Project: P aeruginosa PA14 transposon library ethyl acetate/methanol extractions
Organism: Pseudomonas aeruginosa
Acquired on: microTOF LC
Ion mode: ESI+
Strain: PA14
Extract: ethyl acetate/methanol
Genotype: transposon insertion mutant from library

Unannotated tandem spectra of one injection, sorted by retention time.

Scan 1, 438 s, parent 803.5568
Large | 273.1203,385.2467,386.2468
Small | 160.9939,274.1218,387.2411

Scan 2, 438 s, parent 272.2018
Large | 159.0685,172.0756,184.0753,186.0908,270.1838,272.2014
Small | 158.0658,168.0711,173.0789,185.0855

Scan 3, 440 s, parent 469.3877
Large | 469.3852
Small | 116.0586,172.1145,173.0417,260.1682,307.0364,312.2857,316.2291,369.3415,431.2213

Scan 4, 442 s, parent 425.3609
Large | 423.3230,425.3570
Small | 169.1018,185.1302,305.1514,316.2855,392.2609,407.2914,408.2952,422.3326

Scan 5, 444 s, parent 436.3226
Large | 436.3184
Small | 85.0975,351.2173,364.2226,365.2253,380.2568,381.2591,420.2961,421.2900,433.3371

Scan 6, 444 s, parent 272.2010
Large | 184.0753,270.1868,272.1983
Small | 146.0573,159.0637,168.0823,172.0714,173.0784,185.0841,186.0792

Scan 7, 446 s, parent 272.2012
Large | 159.0674,172.0754,184.0726,185.0825,270.1901,272.2015
Small | 160.0721,168.0779,175.0635,186.0799

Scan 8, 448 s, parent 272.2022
Large | 159.0681,172.0770,184.0764,185.0826,270.1873,272.1990
Small | 160.0628,168.0877,173.0824,175.0637

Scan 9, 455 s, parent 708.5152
Large | 383.1361,439.1956,495.2655,496.2735,551.3306,552.3404,607.3924,608.4091,663.4468,664.4633

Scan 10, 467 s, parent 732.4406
Large | 258.1503,338.1358,526.2694,527.2779,732.4377
Small | 139.0727,184.0798,425.1829,470.2269,676.3522

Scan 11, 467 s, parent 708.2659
Large | 433.1210,651.2118,667.2391,668.2450,669.2396
Small | 279.1139,317.0379,383.0796,653.2057,670.2354

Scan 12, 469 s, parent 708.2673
Large | 433.1209,667.2347,668.2363,669.2289
Small | 317.0376,333.0548,651.1969,652.2056,670.2210,671.2032

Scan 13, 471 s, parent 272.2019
Large | 158.0482,159.0627,172.0737,173.0776,175.0538,183.0622,184.0760,185.0769,243.1146,270.1833

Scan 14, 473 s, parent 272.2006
Large | 159.0687,184.0768,270.1867,272.1995
Small | 172.0790,173.0791,174.0616,175.0607,185.0880,186.0783

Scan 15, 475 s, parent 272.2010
Large | 159.0643,172.0777,184.0714,270.1865,272.2044
Small | 160.0697,168.0850,175.0649,183.0645,185.0869

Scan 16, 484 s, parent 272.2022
Large | 159.0692,172.0764,184.0706,185.0829,270.1831,272.2003
Small | 168.0749,173.0863,186.0551,199.0947

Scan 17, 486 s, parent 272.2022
Large | 159.0662,160.0739,172.0780,184.0749,185.0800,186.0549,270.1873
Small | 146.0566,174.0768,270.3236

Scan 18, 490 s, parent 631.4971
Large | 362.1785,418.2469,474.3074,475.3167,530.3751,531.3740,586.4325,587.4454
Small | 129.0794,419.2628

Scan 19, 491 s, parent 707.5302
Large | 122.0966,260.1588,474.3076,530.3797,531.3598,586.4272
Small | 353.7534,418.2657,587.4442,651.4383

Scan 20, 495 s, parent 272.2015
Large | 159.0694,184.0760,270.1810,272.1983
Small | 95.0813,160.0718,172.0700,174.0430,185.0821,186.0868

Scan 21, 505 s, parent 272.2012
Large | 159.0679,184.0770,270.1878,272.2015
Small | 160.0696,168.0765,172.0719,173.0796,185.0830,259.1423

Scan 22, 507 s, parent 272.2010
Large | 159.0652,172.0765,184.0742,185.0872,270.1864,272.2015
Small | 160.0732,171.1171,173.0863,176.1367
